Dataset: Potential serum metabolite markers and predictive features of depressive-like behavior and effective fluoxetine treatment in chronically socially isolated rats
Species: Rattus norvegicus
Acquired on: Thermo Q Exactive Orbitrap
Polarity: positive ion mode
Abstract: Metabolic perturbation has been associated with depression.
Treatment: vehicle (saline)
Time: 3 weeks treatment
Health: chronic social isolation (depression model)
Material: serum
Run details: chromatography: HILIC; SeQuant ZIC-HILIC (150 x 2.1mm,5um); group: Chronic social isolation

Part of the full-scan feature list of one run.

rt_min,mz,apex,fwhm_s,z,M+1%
19.11,144.9819,7.6e5,30,-,-
19.11,125.0150,4.6e5,457,-,-
19.11,141.1132,3.0e5,50,-,-
19.11,874.4463,1.8e5,23,2,83
19.11,110.0599,1.1e5,576,-,-
19.11,874.1955,9.7e4,23,-,-
19.11,122.0790,7.2e4,683,-,-
19.11,123.0805,4.4e4,779,-,-
19.11,158.1537,3.8e4,497,-,-
19.11,317.2175,3.7e4,20,-,-
19.11,82.9448,2.9e4,102,-,-
19.11,222.1484,2.5e4,271,-,-
19.11,139.1227,2.4e4,208,-,-
19.11,178.0859,2.3e4,175,-,-
19.11,178.0707,2.1e4,92,-,-
19.11,113.9633,2.1e4,158,-,-
19.11,140.0105,2.0e4,33,-,-
19.11,169.0419,1.8e4,83,-,-
19.11,192.1016,1.8e4,86,-,-
19.11,197.1281,1.6e4,86,-,-
19.17,132.1017,8.8e5,17,-,-
19.17,130.1588,5.6e5,79,-,-
19.17,874.6971,2.1e5,23,2,55
19.17,135.0026,1.4e5,152,-,-
19.17,879.9407,2.8e4,26,-,-
19.17,161.1645,2.7e4,13,-,-
19.17,236.1638,2.1e4,188,-,-
19.17,342.3356,1.8e4,53,-,-
19.22,83.0800,3.0e4,40,-,-
19.22,245.0988,1.7e4,23,-,-
19.28,123.0912,2.4e4,13,-,-
19.28,121.9742,1.9e4,129,-,-
19.28,167.1064,1.6e4,33,-,-
19.28,144.1381,1.6e4,33,-,-
19.33,107.9666,5.4e4,152,-,-
19.33,216.9223,3.9e4,149,-,-
19.33,209.9457,3.7e4,36,-,-
19.33,213.9825,2.1e4,53,-,-
19.33,148.9931,2.0e4,132,-,-
19.33,115.0539,1.7e4,59,-,-
19.33,172.9560,1.6e4,43,-,-
19.33,148.0754,1.6e4,69,-,-
19.44,83.0807,5.1e4,23,-,-
19.44,126.0911,2.9e4,609,-,-
19.44,202.1223,2.5e4,669,-,-
19.44,122.0598,2.1e4,387,-,-
19.44,193.1431,2.0e4,308,-,-
19.44,169.0968,1.9e4,122,-,-
19.44,116.0799,1.9e4,430,-,-
19.44,152.0357,1.7e4,36,-,-
19.44,354.3356,1.7e4,20,-,-
19.50,84.0806,9.6e5,122,-,-
19.50,144.9819,7.4e5,40,-,-
19.50,130.1588,5.3e5,23,-,-
19.50,74.0599,4.7e5,69,-,-
19.50,141.1131,2.8e5,26,-,-
19.50,151.0962,2.3e5,723,-,-
19.50,97.0394,6.9e4,630,-,-
19.50,160.1805,5.8e4,195,-,-
19.50,413.2650,4.8e4,132,-,-
19.50,136.0755,4.6e4,497,-,-
19.50,138.0547,3.6e4,440,-,-
19.50,148.0965,2.9e4,238,-,-
19.50,100.0789,2.8e4,26,-,-
19.50,213.1593,2.3e4,334,-,-
19.50,134.0809,2.2e4,195,-,-
19.50,190.0706,1.9e4,76,-,-
19.50,92.1101,1.8e4,125,-,-
19.50,234.9272,1.7e4,26,-,-
19.50,170.0960,1.7e4,66,-,-
19.50,259.0894,1.6e4,26,-,-
19.55,102.0548,2.9e5,109,1,5
19.55,89.0707,6.6e4,560,-,-
19.55,75.0552,2.4e4,488,-,-
19.61,113.0834,8.2e4,13,-,-
19.61,119.0602,1.9e4,291,-,-
19.66,89.0594,2.3e4,377,-,-
19.66,133.0857,2.3e4,222,-,-
19.66,195.9931,1.7e4,40,-,-
19.72,132.1016,6.9e5,46,-,-
19.72,90.0548,5.9e5,23,-,-
19.72,84.0572,4.6e5,139,-,-
19.72,83.0577,3.6e5,56,-,-
19.72,215.0347,2.6e5,16,-,-
19.72,60.0446,2.6e5,69,-,-
19.72,285.0874,2.1e5,13,-,-
19.72,136.0866,1.9e5,16,-,-
19.72,217.0329,1.3e5,16,-,-
19.72,83.0521,8.0e4,16,-,-
19.72,134.0685,6.7e4,16,-,-
19.72,196.1256,3.6e4,56,-,-
19.72,96.0572,2.4e4,46,-,-
19.72,123.0911,2.3e4,26,-,-
19.72,94.0619,1.9e4,56,-,-
19.72,108.0572,1.8e4,411,-,-
19.72,101.0610,1.8e4,33,-,-
19.77,118.0860,1.3e6,119,-,-
19.77,188.1753,6.1e5,16,1,11
19.77,130.1588,5.3e5,16,-,-
19.77,113.0837,4.3e5,13,-,-
19.77,139.0175,3.3e5,13,-,-
19.77,61.0286,2.1e5,60,-,-
19.77,112.0899,1.9e5,16,-,-
19.77,112.0920,1.2e5,13,-,-
19.77,68.0495,5.6e4,16,-,-
19.77,251.1850,4.7e4,255,-,-
19.77,112.0755,4.6e4,298,-,-
19.77,256.1748,3.0e4,245,-,-
19.77,240.1006,2.7e4,36,-,-
19.77,95.0567,2.6e4,26,-,-
19.77,83.0758,2.0e4,76,-,-
19.77,189.0799,1.6e4,43,-,-
19.88,141.1132,2.7e5,23,-,-
19.88,76.0392,1.3e5,166,-,-
19.88,130.0496,2.3e4,159,-,-
19.88,376.3196,2.2e4,202,-,-
19.88,368.4239,1.9e4,152,-,-
19.88,148.0753,1.7e4,17,-,-
19.94,264.9600,4.0e4,73,-,-
19.94,167.0035,3.2e4,47,-,-
19.94,102.5353,2.9e4,53,-,-
19.94,82.0525,2.2e4,295,-,-
19.94,875.1958,2.1e4,20,-,-
19.99,159.1489,9.1e4,17,-,-
19.99,181.0391,2.5e4,83,-,-
20.05,102.0336,3.3e5,17,-,-
20.05,122.5469,3.2e5,17,-,-
20.05,97.9911,1.9e5,37,-,-
20.05,255.9434,6.0e4,27,-,-
20.05,84.9591,5.8e4,43,-,-
20.05,225.0289,4.4e4,43,-,-
20.05,184.0025,3.4e4,47,-,-
20.05,154.0046,3.4e4,33,-,-
20.05,81.5202,2.7e4,37,-,-
20.05,123.0912,2.0e4,66,-,-
20.05,158.0122,1.6e4,30,-,-
20.05,182.0252,1.6e4,33,-,-
20.10,139.0176,1.5e6,40,1,4
20.10,125.9857,7.1e5,40,1,4
20.10,180.0440,2.2e5,37,-,-
20.10,171.0053,2.1e5,40,-,-
20.10,140.0013,1.9e5,40,-,-
20.10,186.0182,1.8e5,56,-,-
20.10,227.0334,1.6e5,40,-,-
20.10,296.9699,1.5e5,30,-,-
20.10,186.0070,8.8e4,40,-,-
20.10,167.0053,6.0e4,40,-,-
20.10,212.0318,4.6e4,40,-,-
20.10,227.0444,4.0e4,56,-,-
20.10,310.9855,3.9e4,30,-,-
20.10,200.0338,3.6e4,50,-,-
20.10,312.9421,3.5e4,43,-,-
20.10,241.0491,3.4e4,37,-,-
20.10,200.0226,3.2e4,33,-,-
20.10,326.9301,3.2e4,37,-,-
20.10,269.9591,2.2e4,27,-,-
20.10,175.0024,2.1e4,40,-,-
20.10,80.9879,1.7e4,23,-,-
20.16,222.0545,2.5e5,40,1,8
20.16,185.0233,8.5e4,37,-,-
20.16,167.0068,7.2e4,33,-,-
20.16,174.1597,5.8e4,23,-,-
20.16,143.9965,4.5e4,43,-,-
20.16,340.9961,4.1e4,40,-,-
20.16,143.0105,3.8e4,40,-,-
20.22,83.0575,3.7e5,23,-,-
20.22,122.5469,2.9e5,27,-,-
20.22,213.0178,9.4e4,40,-,-
20.22,168.0098,6.5e4,37,-,-
20.22,142.0972,3.8e4,20,-,-
20.22,323.9306,2.8e4,33,-,-
20.22,98.9746,2.4e4,37,-,-
20.22,199.0386,1.8e4,33,-,-
20.22,129.9787,1.6e4,17,-,-
20.27,60.0446,2.6e5,106,-,-
20.27,141.1131,2.5e5,17,-,-
20.27,193.9733,1.6e5,53,-,-
20.27,123.0487,5.2e4,33,-,-
20.27,83.0396,4.5e4,33,-,-
20.27,299.9695,4.2e4,37,-,-
20.27,207.9889,3.9e4,50,-,-
20.27,370.9564,3.8e4,23,-,-
20.27,111.0390,3.3e4,43,-,-
20.27,237.9993,2.2e4,60,-,-
20.27,133.0632,1.9e4,43,-,-
20.27,198.0102,1.9e4,40,-,-
20.27,238.0266,1.9e4,66,-,-
20.27,238.0795,1.7e4,76,-,-
20.27,157.1333,1.6e4,17,-,-
20.33,74.0599,3.7e5,33,-,-
20.33,220.9341,4.6e4,93,-,-
20.33,259.0894,1.6e4,169,-,-
20.38,103.1228,8.1e5,17,1,6
20.49,83.0683,8.3e4,33,-,-
20.49,164.1067,2.0e4,252,-,-
20.55,141.1132,2.4e5,17,-,-
20.55,189.0729,6.0e4,93,-,-
20.60,190.0705,1.9e4,46,-,-
20.60,152.0357,1.7e4,23,-,-
20.60,109.0713,1.6e4,23,-,-
20.66,83.0404,4.0e4,56,-,-
20.66,212.9791,2.5e4,73,-,-
20.66,332.9472,2.3e4,146,-,-
20.71,83.0578,3.8e5,50,-,-
20.77,74.0599,4.0e5,13,-,-
20.77,84.0572,3.9e5,40,-,-
20.77,274.1390,4.8e4,27,-,-
20.77,180.1016,2.9e4,387,-,-
20.77,152.0996,2.1e4,136,-,-
20.77,874.4437,2.0e4,27,-,-
20.77,414.2685,1.8e4,40,-,-
20.82,118.0648,6.1e4,576,-,-
20.82,83.0800,3.4e4,103,-,-
20.82,188.1753,2.2e4,17,-,-
20.88,88.0755,1.3e6,278,-,-
20.88,171.1488,4.5e5,816,-,-
20.88,114.0911,3.0e5,404,-,-
20.88,114.0548,2.5e5,17,-,-
20.88,182.0088,4.1e4,26,-,-
20.88,105.0698,3.0e4,40,-,-
20.88,238.0823,2.6e4,255,-,-
20.88,288.9209,2.6e4,119,-,-
20.88,238.1184,2.0e4,30,-,-
20.88,167.0198,1.8e4,13,-,-
20.88,406.3282,1.6e4,73,-,-
20.94,239.1020,1.3e6,895,-,-
20.94,123.0551,7.4e5,281,-,-
20.94,101.0789,7.0e5,30,1,4
20.94,132.1017,6.0e5,40,-,-
20.94,130.1588,5.7e5,53,-,-
20.94,90.0548,4.9e5,46,-,-
20.94,128.1067,1.7e5,43,-,-
20.94,100.0721,8.5e4,36,-,-
20.94,100.0789,8.0e4,26,-,-
20.94,238.1114,7.6e4,743,-,-
20.94,158.0961,6.9e4,374,-,-
20.94,72.0443,2.5e4,348,-,-
20.94,224.0647,2.1e4,354,-,-
20.94,392.2863,1.9e4,315,-,-
20.94,169.0419,1.6e4,185,-,-
20.99,144.9819,7.4e5,43,-,-
20.99,140.0011,4.3e4,16,-,-
20.99,218.1607,4.0e4,13,-,-
20.99,205.0411,2.0e4,60,-,-
20.99,187.1260,1.9e4,172,-,-
20.99,223.1062,1.9e4,93,-,-
21.05,238.0888,5.8e4,463,-,-
21.05,89.0789,5.6e4,597,-,-
21.16,393.2965,9.6e4,328,-,-
21.16,240.1055,8.8e4,640,-,-
21.16,172.1521,4.9e4,480,-,-
21.16,270.9768,2.2e4,106,-,-
21.16,126.1275,2.0e4,189,-,-
21.16,216.0062,2.0e4,80,-,-
21.16,239.0889,1.9e4,33,-,-
21.16,191.1539,1.8e4,43,-,-
21.16,170.0920,1.7e4,30,-,-
21.16,148.0753,1.7e4,83,-,-
21.16,134.0631,1.6e4,36,-,-
21.27,83.0804,3.7e4,26,-,-
21.27,200.0337,1.7e4,40,-,-
21.38,130.0496,1.8e4,93,-,-
21.43,132.1017,6.4e5,33,-,-
21.43,102.0548,2.6e5,80,-,-
21.43,199.1801,5.8e4,766,-,-
21.43,238.1149,3.2e4,551,-,-
21.43,225.1956,2.2e4,418,-,-
21.43,190.0706,2.1e4,106,-,-
21.43,304.1745,2.0e4,362,-,-
21.43,286.2369,2.0e4,156,-,-
21.43,170.0960,1.9e4,205,-,-
21.43,226.0893,1.6e4,106,-,-
21.49,89.1071,1.3e6,20,1,4
21.49,355.1535,3.9e4,30,-,-
21.49,82.9448,2.7e4,106,-,-
21.49,123.0912,2.0e4,40,-,-
21.49,214.2525,1.9e4,123,-,-
21.60,228.2318,5.3e4,496,-,-
21.60,115.0539,1.9e4,106,-,-
21.60,216.0837,1.9e4,20,-,-
21.60,338.3406,1.7e4,53,-,-
21.60,98.0962,1.7e4,66,-,-
21.60,189.0800,1.6e4,50,-,-
21.65,132.1017,6.2e5,26,-,-
21.65,90.0548,4.5e5,70,-,-
21.65,230.2110,3.7e4,727,-,-
21.65,206.0727,2.6e4,338,-,-
21.65,103.0581,1.7e4,212,-,-
21.65,372.3179,1.7e4,126,-,-
21.65,132.9869,1.7e4,89,-,-
21.65,149.0594,1.7e4,53,-,-
21.71,74.0599,4.0e5,86,-,-
21.71,149.0707,2.4e4,218,-,-
21.71,150.0911,2.0e4,281,-,-
21.71,174.1121,1.9e4,66,-,-
21.71,309.2262,1.6e4,30,-,-
21.71,239.0891,1.6e4,30,-,-
21.82,80.9478,8.9e4,93,-,-
21.82,107.9666,5.0e4,89,-,-
21.82,216.9223,2.8e4,86,-,-
21.82,123.0911,2.2e4,36,-,-
21.82,164.9202,1.7e4,60,-,-
21.87,276.1952,2.3e4,33,-,-
21.87,205.0411,2.1e4,218,-,-
21.93,238.1185,1.7e4,20,-,-
21.98,135.0025,1.1e5,139,-,-
22.04,132.1017,5.8e5,13,-,-
22.04,233.1148,1.6e4,56,-,-
22.04,101.0609,1.6e4,99,-,-
22.09,121.9741,1.7e4,116,-,-
22.09,300.2009,1.6e4,73,-,-
22.15,130.1588,5.3e5,66,-,-
22.15,174.1346,4.0e5,17,1,5
22.15,141.1132,2.5e5,56,-,-
22.15,60.0446,2.4e5,43,-,-
22.15,157.1082,2.5e4,13,-,-
22.15,155.0812,2.2e4,456,-,-
22.15,344.2268,1.8e4,56,-,-
22.20,96.0442,1.6e5,663,-,-
22.20,137.1009,6.8e4,557,-,-
22.20,249.1049,4.0e4,473,-,-
22.20,83.0806,3.8e4,36,-,-
22.20,123.0912,2.2e4,30,-,-
22.20,188.1278,2.0e4,76,-,-
22.20,208.1328,1.8e4,424,-,-
22.20,200.1276,1.7e4,126,-,-
22.20,414.2685,1.6e4,73,-,-
22.26,83.0494,3.1e4,26,-,-
22.26,112.0178,2.6e4,13,-,-
22.26,153.0907,2.0e4,119,-,-
22.26,80.0367,1.8e4,152,-,-
22.26,178.9903,1.6e4,46,-,-
22.31,226.0115,3.9e5,23,1,8
22.31,84.0572,3.9e5,83,-,-
22.31,131.5333,7.1e4,23,-,-
22.31,189.0729,6.3e4,159,-,-
22.31,143.9806,5.6e4,26,-,-
22.31,143.9582,3.6e4,20,-,-
22.31,230.0046,2.3e4,17,-,-
22.31,195.0872,1.9e4,318,-,-
22.31,153.1019,1.8e4,208,-,-
22.37,139.9876,1.2e6,23,1,4
22.37,184.9852,8.8e5,23,1,5
22.37,199.0008,7.5e5,23,1,6
22.37,181.0140,7.4e5,23,1,5
22.37,320.2171,1.0e5,20,-,-
22.37,182.0218,8.0e4,23,-,-
22.37,140.9953,5.4e4,26,-,-
22.37,188.9781,5.2e4,20,-,-
22.37,111.0200,4.4e4,33,-,-
22.37,202.9937,4.1e4,23,-,-
22.37,156.9904,4.0e4,30,-,-
22.37,132.5309,3.8e4,23,-,-
22.37,98.9606,3.5e4,20,-,-
22.37,215.9830,3.5e4,23,-,-
22.37,157.9739,2.9e4,23,-,-
22.37,166.9985,2.8e4,17,-,-
22.37,184.0173,2.6e4,26,-,-
22.37,152.1067,2.3e4,272,-,-
22.37,211.9457,2.2e4,20,-,-
22.37,217.9789,2.2e4,17,-,-
22.37,142.9833,2.0e4,17,-,-
22.37,125.9720,1.6e4,17,-,-
22.37,201.9754,1.6e4,13,-,-
22.43,72.0807,2.0e5,36,-,-
22.43,388.3411,3.4e4,312,-,-
22.43,137.0707,2.8e4,291,-,-
22.43,238.0808,2.0e4,83,-,-
22.43,300.2009,1.7e4,20,-,-
22.43,158.9857,1.6e4,20,-,-
22.65,172.0576,1.8e4,162,-,-
22.65,166.1223,1.8e4,336,-,-
22.65,140.0104,1.7e4,63,-,-
22.70,185.9831,5.8e4,17,-,-
22.70,140.9854,3.5e4,20,-,-
22.70,199.9987,3.1e4,17,-,-
22.70,167.9982,1.7e4,33,-,-
22.76,251.1594,2.0e4,33,-,-
22.81,60.0558,3.2e5,26,-,-
22.87,144.9819,1.3e6,172,-,-
22.87,89.5064,4.2e4,23,-,-
22.87,83.0403,3.6e4,26,-,-
22.87,130.5331,3.2e4,26,-,-
22.87,318.8857,2.8e4,30,-,-
22.87,151.0154,2.4e4,26,-,-
22.87,204.1225,2.1e4,43,-,-
22.87,178.0859,2.0e4,278,-,-
22.87,165.0276,1.8e4,89,-,-
22.87,102.0797,1.6e4,46,-,-
22.87,125.0425,1.6e4,155,-,-
22.92,138.9951,1.1e6,33,1,4
22.92,146.9800,5.4e5,461,-,-
22.92,110.0198,4.1e5,30,-,-
22.92,84.0572,3.9e5,17,-,-
22.92,180.9894,3.9e5,30,-,-
22.92,141.9579,3.2e5,30,-,-
22.92,195.0051,2.2e5,33,1,8
22.92,157.0056,1.9e5,33,-,-
22.92,113.9632,1.7e5,30,-,-
22.92,137.9872,1.7e5,30,-,-
